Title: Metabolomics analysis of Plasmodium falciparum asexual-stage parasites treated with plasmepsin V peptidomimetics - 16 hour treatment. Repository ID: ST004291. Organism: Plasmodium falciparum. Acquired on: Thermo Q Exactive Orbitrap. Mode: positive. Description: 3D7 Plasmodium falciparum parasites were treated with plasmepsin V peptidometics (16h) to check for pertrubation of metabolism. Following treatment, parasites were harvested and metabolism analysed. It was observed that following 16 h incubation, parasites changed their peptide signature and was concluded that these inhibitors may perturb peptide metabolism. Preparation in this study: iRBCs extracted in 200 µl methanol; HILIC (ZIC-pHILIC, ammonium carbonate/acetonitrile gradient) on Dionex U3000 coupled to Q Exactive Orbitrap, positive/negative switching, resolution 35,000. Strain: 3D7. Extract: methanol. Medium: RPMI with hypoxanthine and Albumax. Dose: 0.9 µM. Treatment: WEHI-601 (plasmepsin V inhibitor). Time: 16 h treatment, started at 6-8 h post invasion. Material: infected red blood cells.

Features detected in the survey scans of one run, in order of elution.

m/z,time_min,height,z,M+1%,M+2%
711.048,17.43,9.9e4,1,32,-
244.201,17.43,4.9e4,-,-,-
771.069,17.43,4.1e4,-,-,-
308.584,17.43,3.2e4,-,-,-
347.166,17.44,1.4e5,-,-,-
239.139,17.44,5.1e4,-,-,-
749.080,17.46,5.0e4,-,-,-
484.116,17.48,1.0e5,-,-,-
326.056,17.48,5.9e4,-,-,-
430.627,17.48,5.6e4,-,-,-
599.401,17.49,5.7e4,-,-,-
302.898,17.49,4.1e4,-,-,-
276.195,17.51,7.0e4,-,-,-
617.177,17.51,4.6e4,-,-,-
498.401,17.51,4.3e4,-,-,-
272.233,17.51,3.6e4,-,-,-
97.991,17.53,1.0e5,-,-,-
340.181,17.53,5.5e4,2,39,-
265.886,17.53,4.7e4,-,-,-
243.074,17.54,5.3e4,-,-,-
340.293,17.54,4.6e4,-,-,-
246.937,17.54,3.5e4,-,-,-
453.447,17.54,3.3e4,-,-,-
224.956,17.56,8.9e4,-,-,-
187.000,17.58,1.9e5,-,-,-
204.027,17.58,4.3e4,-,-,-
319.160,17.59,1.0e5,-,-,-
205.118,17.59,7.7e4,-,-,-
262.912,17.59,5.3e4,-,-,-
208.982,17.59,4.9e4,-,-,-
233.924,17.59,4.4e4,-,-,-
462.349,17.59,4.0e4,-,-,-
238.038,17.59,3.2e4,-,-,-
508.002,17.61,8.0e4,-,-,-
342.265,17.61,4.9e4,-,-,-
106.086,17.61,3.7e4,-,-,-
340.327,17.63,4.7e4,2,44,-
351.250,17.64,4.7e4,-,-,-
545.957,17.64,3.7e4,-,-,-
383.216,17.66,4.5e4,-,-,-
